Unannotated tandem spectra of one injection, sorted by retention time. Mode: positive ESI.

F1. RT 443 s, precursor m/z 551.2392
188.1127; 55
226.9532; 53
265.1458; 61
276.2117; 72
309.2076; 55
342.9362; 53
376.1761; 65
377.3117; 53
398.9078; 59
406.4032; 56
421.2014; 86
438.2397; 59
450.2384; 89
452.2393; 79
461.2318; 93
462.2456; 89
463.2100; 87
464.2186; 83
473.2314; 60
482.2598; 55
485.2860; 94
485.8342; 55
493.2606; 84
504.3290; 56
523.2722; 63
533.2593; 100
548.8561; 93
549.3198; 62

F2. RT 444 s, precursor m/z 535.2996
125.0944; 28
146.9231; 36
156.0434; 35
161.0928; 36
186.1637; 41
197.1329; 34
199.0740; 44
212.1214; 27
214.0823; 25
226.0643; 34
241.1706; 25
291.2041; 28
301.0977; 25
305.1759; 31
332.2198; 32
363.2435; 25
382.1712; 27
409.2690; 27
419.2492; 34
446.8179; 27
449.2062; 29
457.3511; 100
467.1929; 38
488.2370; 30
490.2442; 29
519.3351; 27
533.3514; 33
533.7743; 34

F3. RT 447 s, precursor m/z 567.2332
144.9565; 58
166.0890; 49
176.0333; 53
197.0824; 54
206.0982; 55
221.1570; 46
226.9531; 92
232.1335; 68
239.9635; 43
277.2115; 44
291.1902; 49
311.2757; 47
324.1765; 45
379.0300; 49
434.7473; 46
435.2178; 71
449.2438; 55
459.2961; 59
460.9139; 46
462.1923; 44
493.2278; 49
494.2282; 85
494.3015; 45
495.2301; 100
526.3286; 48
532.4918; 45
539.2792; 53
565.3801; 87

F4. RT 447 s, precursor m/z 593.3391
164.0742; 87
165.0110; 73
178.0457; 65
213.1397; 82
226.9506; 95
260.0923; 65
262.0859; 91
267.1619; 93
329.1472; 87
348.1819; 100
463.2668; 80
503.2213; 71
508.2651; 73
509.2751; 75
525.3110; 75
530.7986; 80
533.3785; 67
574.3997; 78
575.3922; 65
586.2745; 89
590.4161; 64
590.4742; 65
591.3394; 67
591.3704; 80

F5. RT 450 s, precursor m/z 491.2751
155.0329; 54
158.9350; 48
161.0292; 67
176.0198; 48
180.0638; 48
226.9502; 78
243.0836; 50
270.3128; 44
272.1613; 47
288.9272; 82
304.2440; 58
315.1881; 45
333.7224; 43
340.7132; 55
366.1612; 55
386.8098; 43
420.7243; 48
439.0641; 57
448.4250; 60
454.3018; 59
457.4163; 44
468.8897; 45
484.2178; 45
488.3939; 52
489.2591; 45
489.3015; 61
489.3599; 100
489.7626; 44

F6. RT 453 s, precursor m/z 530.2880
127.1526; 62
177.1254; 34
183.0970; 35
185.0031; 41
188.0990; 100
197.0991; 40
209.0657; 36
232.1274; 38
254.1315; 42
265.1586; 40
291.3022; 43
301.2148; 35
315.1816; 41
394.0614; 41
395.8856; 42
434.2368; 44
455.8053; 40
456.2530; 45
456.7394; 49
456.7752; 37
467.1469; 38
481.2567; 39
519.3258; 76
519.8223; 37
527.7812; 39
527.8353; 93
528.3118; 37
528.3468; 70

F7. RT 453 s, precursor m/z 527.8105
114.1086; 43
114.1256; 36
127.1436; 35
135.0031; 41
186.1309; 39
193.1435; 44
309.1375; 35
334.2648; 41
347.1168; 45
362.8941; 36
382.2719; 38
393.0389; 37
400.2562; 44
456.2610; 73
456.7575; 55
457.2553; 49
463.2838; 36
467.1167; 44
467.2372; 47
480.1266; 49
481.8812; 38
487.7791; 43
510.3083; 39
520.8140; 42
522.4321; 41
524.4379; 43
524.6086; 40
525.2867; 100

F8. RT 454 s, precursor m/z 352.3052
95.0829; 13
109.0978; 14
123.1188; 6
137.1340; 9
148.1193; 6
149.1188; 8
173.0778; 8
177.1703; 7
187.8369; 6
191.1764; 12
205.1961; 7
213.2063; 7
214.9183; 7
217.2000; 6
223.1707; 13
243.1458; 7
251.1913; 8
279.2326; 8
299.2737; 8
303.1899; 6
309.7394; 9
313.2869; 11
317.2920; 7
334.2245; 8
334.8396; 9
335.2948; 100
336.2970; 14
350.1799; 11

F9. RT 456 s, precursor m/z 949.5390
127.1458; 77
129.0626; 57
142.0740; 58
226.9525; 97
235.0714; 68
264.9252; 71
270.9809; 69
271.0694; 65
292.9551; 82
300.1345; 62
307.9698; 57
329.0999; 58
336.9259; 82
339.1945; 57
369.1684; 72
424.0867; 58
440.9012; 62
653.2205; 62
713.4575; 60
785.3930; 71
827.7154; 75
847.3369; 74
862.0329; 58
873.9877; 57
915.0538; 72
930.8818; 68
945.0033; 60
947.4500; 100

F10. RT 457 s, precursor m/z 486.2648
119.0527; 50
125.0944; 50
139.0683; 43
177.0859; 45
220.9370; 52
221.1394; 39
250.8490; 39
271.1400; 55
322.2018; 49
345.6986; 50
349.0590; 40
352.8580; 47
352.9702; 39
356.6625; 45
383.1716; 45
415.6872; 49
424.2883; 52
431.3228; 41
437.7966; 59
442.3113; 42
443.2200; 42
444.2345; 44
444.4442; 45
451.3640; 41
455.2664; 62
460.2053; 52
483.8156; 42
484.2935; 100

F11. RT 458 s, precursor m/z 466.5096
107.0467; 57
115.0800; 72
163.1526; 57
196.1141; 43
199.1214; 60
219.2138; 43
239.8678; 45
263.2339; 41
283.0367; 53
289.1358; 46
302.0649; 52
302.8921; 43
331.1538; 49
341.2281; 56
380.2473; 43
383.2724; 53
399.1302; 64
423.2431; 45
425.1367; 45
431.7066; 44
432.3477; 43
441.0602; 41
447.7010; 51
456.2982; 48
463.2938; 62
463.7763; 47
464.2760; 100
464.7769; 63

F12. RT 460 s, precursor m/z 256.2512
103.0955; 87
112.0811; 61
114.9455; 57
143.9995; 74
200.2011; 59
210.1173; 95
213.1395; 69
215.9231; 85
216.8921; 82
231.9392; 100
239.1469; 71

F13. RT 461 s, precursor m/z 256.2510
63.9515; 62
119.0872; 65
135.1141; 56
145.1385; 58
151.1158; 100
156.0780; 59
167.9148; 62
177.1041; 70
186.2014; 65
191.1765; 56
191.9008; 68
195.9134; 67
199.1073; 68
219.2108; 56
227.1454; 100
231.9302; 71
249.9043; 62

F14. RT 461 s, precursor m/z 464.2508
128.9541; 55
159.1133; 63
191.0967; 80
193.0355; 70
208.1286; 78
213.0756; 67
224.0636; 58
282.1735; 70
287.0482; 91
290.2908; 61
314.9942; 64
317.1240; 70
327.9277; 56
332.9670; 88
368.1712; 61
385.1720; 66
406.2343; 75
419.1588; 64
420.8315; 52
433.1591; 67
443.1691; 64
461.1998; 56
461.7812; 100
462.2090; 80
462.2532; 67

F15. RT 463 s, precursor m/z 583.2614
153.0794; 31
158.9604; 30
214.9186; 30
226.9469; 49
243.9381; 31
278.2872; 34
320.0620; 28
368.3969; 30
423.2188; 54
431.3267; 36
438.2440; 33
462.2363; 29
481.2240; 34
495.2337; 28
497.2548; 39
509.2518; 69
512.2706; 33
551.3604; 34
553.2793; 49
554.2698; 61
555.2700; 75
562.5109; 73
575.2873; 30
579.8739; 30
580.2669; 36
580.3492; 57
581.2815; 100
581.3360; 52

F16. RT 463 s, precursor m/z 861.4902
149.0316; 57
151.0646; 51
226.9485; 47
233.1929; 61
246.1187; 57
268.9442; 53
270.9780; 57
318.1813; 46
320.2400; 52
330.1951; 58
344.2126; 57
351.1627; 47
370.2020; 51
381.2262; 53
414.7219; 58
430.1578; 65
534.2246; 53
534.8779; 53
564.2715; 47
564.8342; 68
566.2444; 43
576.1666; 43
598.0812; 44
753.2431; 44
759.7512; 54
788.2297; 49
805.5831; 47
859.5244; 100

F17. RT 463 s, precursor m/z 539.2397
199.0598; 40
211.1224; 35
219.0873; 38
223.1205; 35
275.2072; 35
387.0338; 42
391.8170; 36
400.4436; 44
407.1819; 40
435.2537; 47
449.3325; 43
451.2190; 39
458.9380; 50
465.2822; 38
475.2427; 61
476.2556; 55
477.3228; 38
480.4801; 37
491.2446; 49
493.2270; 37
493.2624; 100
494.2591; 38
505.1026; 37
507.5024; 43
511.3026; 36
512.3066; 43
521.2569; 52
537.2532; 46

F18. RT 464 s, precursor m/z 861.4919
107.0468; 42
158.9627; 42
211.1137; 51
226.9536; 56
227.0645; 61
242.9165; 42
247.1374; 39
265.9532; 47
305.1338; 47
369.1457; 41
445.2035; 39
487.1596; 52
496.2146; 49
518.1673; 50
533.1623; 51
548.2244; 47
560.2460; 46
560.8632; 41
600.7411; 52
611.3771; 43
658.3580; 47
669.4542; 40
674.2979; 44
698.1734; 41
731.1503; 67
840.5330; 74
857.5903; 46
859.5394; 100

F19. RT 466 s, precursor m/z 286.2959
90.9768; 40
111.0805; 32
120.0818; 31
135.1164; 40
143.9996; 47
158.8524; 40
158.9628; 43
159.9630; 34
206.1609; 48
220.9429; 40
228.1183; 32
238.9348; 37
239.1441; 41
262.0697; 51
268.2950; 29
284.2959; 100
284.3353; 25

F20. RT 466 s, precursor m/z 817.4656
178.1226; 31
200.9566; 42
226.9568; 43
232.9953; 35
243.1212; 40
244.0996; 36
261.1105; 30
303.1867; 41
310.8369; 38
362.9813; 48
370.8721; 36
466.5349; 43
473.8159; 32
482.8296; 40
508.8438; 41
534.6659; 35
580.2713; 30
597.3315; 37
617.7906; 41
656.5872; 38
678.9152; 32
681.3441; 35
696.1765; 41
710.1759; 30
763.7767; 43
790.5887; 32
813.5637; 100
815.5082; 71

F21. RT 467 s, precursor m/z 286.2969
137.1345; 54
144.0979; 40
144.1720; 48
157.0546; 63
197.1500; 35
211.0882; 35
215.0475; 68
217.1627; 32
220.9368; 66
224.1031; 32
230.0195; 43
258.9388; 36
259.1950; 40
268.1100; 57
268.2977; 22
284.2874; 34
284.3418; 100

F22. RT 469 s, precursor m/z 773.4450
125.0968; 24
163.1555; 17
201.1264; 16
288.9301; 18
358.0850; 16
365.1351; 20
401.9311; 19
430.9266; 20
491.2763; 16
498.9030; 27
526.3524; 16
546.1680; 16
566.8834; 21
567.4489; 21
625.6172; 17
635.2208; 20
669.7749; 20
669.9191; 17
672.1049; 17
712.4287; 20
719.1799; 19
736.9859; 16
754.3973; 17
769.4942; 18
769.5430; 21
770.5749; 17
771.4867; 100
771.5540; 20

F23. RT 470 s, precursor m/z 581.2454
106.0710; 49
201.0358; 48
223.1206; 49
223.2306; 55
226.9533; 52
227.0527; 49
242.0706; 46
266.2520; 72
270.1368; 51
278.2869; 48
288.1691; 45
332.2778; 54
347.1764; 47
349.1965; 48
396.8041; 62
430.9301; 46
435.2215; 48
447.2384; 53
493.2197; 53
494.2340; 100
495.2310; 62
498.4961; 49
506.5977; 51
553.2385; 72
554.2448; 55
563.5107; 74
575.1824; 46
579.3405; 72

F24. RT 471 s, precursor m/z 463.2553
149.0243; 72
152.9440; 69
181.9787; 74
214.2511; 74
254.8618; 74
285.0090; 67
296.1010; 100
297.0743; 74
321.0347; 83
348.2934; 70
351.8493; 72
375.8482; 67
404.9043; 76
426.2910; 80
433.8930; 85
460.9226; 98
461.1662; 65

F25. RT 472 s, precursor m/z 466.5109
126.9711; 77
140.1406; 80
170.1221; 62
192.9422; 100
242.2876; 71
309.0996; 66
335.0881; 59
335.7880; 59
379.2087; 66
397.7406; 69
398.9139; 84
422.8592; 69
423.3054; 59
463.2832; 71
464.2617; 57
464.3108; 92

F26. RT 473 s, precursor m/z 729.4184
135.1143; 24
226.9501; 38
230.1097; 22
246.0877; 23
263.1020; 24
301.2532; 21
311.1953; 23
317.1317; 21
330.9122; 22
399.1786; 23
417.1899; 21
437.8945; 22
446.2671; 27
456.8433; 28
546.8607; 23
572.2750; 23
573.8662; 25
617.2723; 24
623.2943; 27
625.7759; 27
664.8238; 21
684.0281; 25
695.3272; 25
700.3530; 21
714.5225; 22
714.5598; 23
715.5496; 26
727.4570; 100

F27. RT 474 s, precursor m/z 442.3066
226.9535; 81
243.1305; 98
315.1604; 85
329.1940; 85
330.8064; 83
371.2478; 74
387.2411; 83
395.9797; 96
404.2275; 87
412.3299; 100
419.2771; 91
423.8698; 94
434.7885; 100
439.2327; 60
440.2582; 87

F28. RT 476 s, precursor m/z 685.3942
108.0849; 18
151.9022; 21
226.9551; 25
231.1308; 18
318.8453; 18
331.1684; 18
353.2951; 19
354.2683; 27
362.9282; 16
365.1229; 15
371.9575; 16
403.0720; 20
408.0777; 21
411.1104; 17
416.8560; 16
438.8105; 20
447.3980; 21
456.1325; 21
459.1466; 22
496.3475; 26
570.8611; 34
599.2104; 20
626.4124; 17
632.3235; 20
637.7899; 17
650.2031; 19
681.4324; 25
683.4305; 100

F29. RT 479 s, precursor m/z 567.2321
128.9543; 52
171.0759; 35
181.2359; 35
225.9595; 39
226.9491; 63
235.0901; 34
246.8968; 53
294.2001; 33
311.1741; 46
313.2677; 79
362.9253; 39
393.2129; 35
430.9132; 80
435.2176; 50
450.2338; 33
464.2484; 36
466.2273; 35
476.2216; 39
494.2270; 100
495.2558; 57
507.7809; 35
516.5270; 37
523.2721; 46
537.2305; 45
547.3352; 34
549.2433; 37
550.5524; 39
565.3801; 43

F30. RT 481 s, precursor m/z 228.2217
115.9635; 54
116.9532; 38
128.9502; 60
140.0910; 57
143.9018; 41
143.9949; 46
145.9315; 36
148.0614; 40
150.1927; 44
158.9660; 54
163.9399; 71
163.9646; 44
165.1619; 43
170.9873; 48
176.1205; 56
186.9560; 100
187.9532; 36
190.9071; 45
204.9827; 49
210.2197; 49

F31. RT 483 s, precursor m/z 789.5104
226.9463; 17
239.1473; 18
242.9166; 23
243.1121; 19
367.2367; 20
404.9163; 17
419.2327; 19
430.9091; 15
441.2906; 23
463.3383; 16
465.1364; 19
494.0584; 20
502.8912; 18
518.8997; 20
520.1606; 18
523.7160; 19
633.3854; 19
634.6983; 17
655.8690; 18
721.2992; 21
787.5349; 100

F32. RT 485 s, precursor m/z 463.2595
183.0943; 70
217.1033; 77
242.2778; 100
256.9659; 62
257.9046; 56
389.2132; 86
397.2578; 74
400.2361; 59
431.2353; 61
453.8104; 53
460.3967; 59
461.2982; 65
461.3615; 55
461.4266; 38

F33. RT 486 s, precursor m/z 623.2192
158.9629; 28
189.0884; 30
197.0936; 33
200.9652; 39
226.9577; 42
284.1059; 32
292.1419; 28
395.9522; 30
431.9179; 30
434.2371; 32
477.2276; 74
478.2501; 28
491.2072; 55
491.4298; 30
492.2121; 43
492.2518; 31
493.2182; 42
501.1967; 29
502.2250; 39
536.2432; 100
537.2418; 37
545.2558; 34
551.2580; 44
556.8834; 34
563.2224; 41
564.2903; 29
579.2606; 31
580.7368; 31

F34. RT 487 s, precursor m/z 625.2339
226.9555; 18
421.2394; 14
422.2434; 19
429.2426; 14
451.2141; 45
452.2200; 15
465.2260; 16
477.2272; 24
477.2685; 16
478.2276; 21
479.2411; 21
491.2018; 19
503.2364; 19
521.2635; 20
522.2621; 15
523.2337; 16
536.2396; 22
537.2484; 25
538.2584; 34
539.2585; 17
547.2371; 14
563.2451; 15
565.2446; 30
581.2787; 27
605.4469; 18
622.4348; 18
623.2499; 100
623.3766; 39

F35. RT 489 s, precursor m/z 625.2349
407.2238; 13
420.2302; 17
422.2448; 17
451.2106; 62
452.2190; 26
465.2267; 54
466.2348; 44
467.2407; 26
492.2129; 26
492.2503; 15
493.2583; 40
494.2656; 21
503.2429; 34
504.2476; 15
521.2532; 67
522.2542; 31
523.2371; 33
526.2589; 16
537.2505; 25
538.2579; 100
539.2605; 32
565.2449; 76
566.2505; 33
567.2544; 17
581.2766; 14
582.2809; 13
607.2580; 15
623.2518; 18

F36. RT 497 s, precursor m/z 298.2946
119.0902; 100
142.1224; 61
158.1519; 76
172.1711; 56
179.2117; 76
184.8879; 61
195.1884; 73
216.9112; 66
220.9363; 68
226.9489; 93
228.2371; 88
238.0021; 85
238.1310; 90
247.0231; 59
257.2408; 85
258.2772; 66
265.2477; 68
276.1505; 81
279.1348; 85
279.2295; 66
283.1356; 75
284.1813; 95
287.1446; 73
296.1559; 78
296.3240; 78

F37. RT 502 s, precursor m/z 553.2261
97.0938; 11
149.1389; 15
197.0412; 14
226.9505; 9
291.1980; 16
296.8592; 10
323.2931; 10
327.8859; 12
373.2765; 10
389.8511; 12
414.3180; 9
415.2177; 11
419.1901; 21
495.2859; 10
497.3785; 14
507.3609; 9
508.7694; 11
515.8231; 12
518.3392; 12
518.4207; 10
529.4899; 11
537.7878; 12
541.8242; 15
550.3251; 14
550.6240; 9
551.2529; 17
551.3489; 100
551.6238; 15

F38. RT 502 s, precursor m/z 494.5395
64.0791; 70
79.0662; 72
226.9424; 68
233.1754; 63
270.3077; 75
288.9137; 68
289.9259; 60
310.2769; 65
356.9040; 58
358.1232; 75
359.2199; 80
359.9634; 62
395.2331; 100
413.8118; 73
424.8808; 70
430.2582; 73
483.3300; 62
485.1912; 90
492.4466; 65

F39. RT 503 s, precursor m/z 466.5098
133.0987; 26
149.1464; 35
183.0091; 25
219.2090; 27
230.1075; 27
239.1421; 28
242.2835; 56
243.1192; 30
243.2837; 47
297.1476; 32
303.8850; 28
321.3177; 26
339.2256; 31
353.7982; 32
355.2596; 26
359.0959; 26
383.3211; 27
385.3029; 34
399.8368; 21
408.6949; 36
422.2387; 25
433.4380; 26
435.7747; 31
436.0572; 25
451.3911; 27
463.2729; 100
463.7744; 50
464.2878; 19

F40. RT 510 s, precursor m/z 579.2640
107.0885; 64
111.0413; 66
141.1111; 61
183.1411; 51
194.9325; 69
224.2407; 53
266.2467; 51
276.1568; 53
282.2787; 54
309.2127; 81
330.8841; 64
362.9226; 64
433.2411; 55
434.2495; 64
443.8715; 53
447.2489; 68
460.7496; 53
461.2709; 57
492.2515; 97
493.2439; 97
520.2855; 54
551.2592; 82
552.2767; 91
562.5122; 93
575.8342; 61
576.3384; 61
576.3809; 100
577.3607; 64

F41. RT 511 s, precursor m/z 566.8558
145.0770; 9
158.9637; 17
177.1157; 12
226.9525; 13
227.9532; 10
264.2729; 9
293.2158; 8
296.9968; 8
298.1228; 8
319.7645; 9
348.8672; 8
362.9278; 14
430.9203; 15
433.2378; 25
434.2401; 12
447.9225; 8
461.2281; 8
463.2177; 11
463.7789; 11
465.2372; 8
491.2410; 13
492.2556; 34
493.2540; 33
494.2566; 20
549.5000; 8
550.2639; 16
550.5034; 8
565.2772; 100

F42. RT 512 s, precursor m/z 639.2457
126.1409; 36
208.9515; 41
211.1262; 39
365.1017; 34
430.9217; 34
437.1840; 35
451.2105; 36
465.2305; 53
466.2331; 35
477.2747; 52
492.2189; 43
493.2608; 40
494.2668; 43
503.1386; 41
503.2743; 36
504.2516; 49
509.2127; 33
521.2451; 48
522.2675; 77
523.2372; 37
538.2537; 100
539.2587; 81
549.2548; 40
565.2476; 90
566.2499; 60
595.2902; 42
618.4579; 44
637.3004; 46

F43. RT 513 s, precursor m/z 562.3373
111.0391; 13
155.0735; 13
177.1103; 11
232.9781; 12
255.1615; 16
271.1527; 13
296.2939; 13
298.1741; 18
311.9340; 16
343.1920; 12
357.1412; 12
360.8893; 13
372.8310; 15
414.0713; 16
424.8926; 25
433.2483; 17
477.2768; 13
491.2470; 12
492.2534; 100
493.2482; 27
500.5128; 13
519.2824; 15
529.8339; 12
533.2750; 13
535.2391; 19
536.2479; 18
559.5798; 15
560.4089; 12

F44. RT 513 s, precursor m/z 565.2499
222.1177; 10
226.9511; 15
249.1259; 8
286.3117; 8
288.9240; 9
294.9469; 10
362.9233; 14
366.4185; 9
376.2046; 9
406.3285; 9
433.0866; 9
433.2372; 25
434.2363; 25
447.2461; 8
462.2776; 9
477.2293; 11
491.2472; 9
492.2498; 100
493.2565; 38
506.2656; 17
532.3056; 8
536.5243; 9
558.8596; 10
562.3631; 16
562.4150; 14
562.8708; 16
563.3463; 17
563.4087; 13

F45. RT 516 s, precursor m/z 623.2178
183.0982; 32
264.2763; 38
399.2043; 41
405.3631; 34
461.2435; 32
467.9028; 32
486.2176; 37
487.2230; 49
491.2048; 45
501.2246; 78
502.2313; 46
506.2377; 32
519.2432; 100
520.2455; 83
531.2311; 32
536.2446; 85
537.2488; 45
538.2421; 35
549.2458; 68
559.2251; 59
592.2536; 46
593.2637; 43
605.2427; 48
619.8589; 32
620.4023; 45
620.4467; 43
621.3381; 45
621.4199; 66

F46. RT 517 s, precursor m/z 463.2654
132.9929; 95
225.1149; 100
242.2810; 60
257.9511; 54
288.9144; 54
292.9912; 83
303.1678; 66
305.1913; 72
359.2095; 69
391.8626; 75
417.2122; 71
421.2789; 82

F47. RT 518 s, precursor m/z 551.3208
158.9635; 77
163.0492; 54
171.0661; 100
195.1158; 58
199.1027; 59
226.9546; 51
293.1985; 52
320.1914; 61
324.2458; 63
331.1808; 58
333.1248; 54
373.2691; 55
416.8417; 63
452.1927; 55
463.2524; 84
465.2368; 59
467.1790; 52
475.2139; 58
478.7692; 52
479.2467; 83
480.2421; 55
492.2438; 56
496.5448; 51
508.8192; 72
548.0078; 51
549.2440; 87
549.3923; 58
549.4949; 52

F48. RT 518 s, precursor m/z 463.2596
158.9560; 84
205.1231; 84
214.2431; 69
220.9271; 75
242.3007; 78
249.0160; 71
253.0867; 100
278.1311; 69
343.2214; 80
370.8853; 76
384.8967; 73
393.2117; 78
401.0029; 82
440.1850; 73
455.7394; 98

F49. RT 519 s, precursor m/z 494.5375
221.8630; 68
225.9575; 46
226.9476; 100
242.2885; 49
271.3234; 50
288.9209; 73
299.9398; 45
317.0976; 56
321.1106; 49
323.0218; 46
349.1275; 55
357.1603; 68
361.1997; 59
392.2563; 61
413.2581; 53
418.9168; 44
438.3211; 53
463.2563; 48
492.2877; 44

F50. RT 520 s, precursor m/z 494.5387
136.0836; 62
151.0116; 51
158.9613; 55
224.9507; 55
227.0509; 54
288.9269; 100
304.8924; 52
312.2087; 43
319.8644; 43
410.1573; 62
424.8974; 50
447.2872; 51
451.2353; 46
455.2178; 44
477.3863; 61
491.3003; 83
492.3021; 61
492.4390; 50
492.8012; 79

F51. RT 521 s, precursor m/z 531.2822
119.0891; 39
169.0862; 28
185.0882; 28
192.9456; 42
195.0411; 47
226.9520; 33
227.1259; 28
310.1620; 29
335.7202; 45
390.0525; 28
397.2108; 31
443.2349; 32
463.2523; 28
485.3634; 31
493.1502; 27
496.3280; 43
496.8118; 34
527.7434; 29
528.2830; 38
528.4019; 46
528.4385; 32
528.5575; 27
528.8074; 41
529.3122; 100
529.3787; 32

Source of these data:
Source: Cyanobacteria
Instrument: maXis
Preparation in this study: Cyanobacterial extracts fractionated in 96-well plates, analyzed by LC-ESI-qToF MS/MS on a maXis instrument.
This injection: method: LC-ESI-qToF MS/MS, maXis
Project: Cyanobacteria
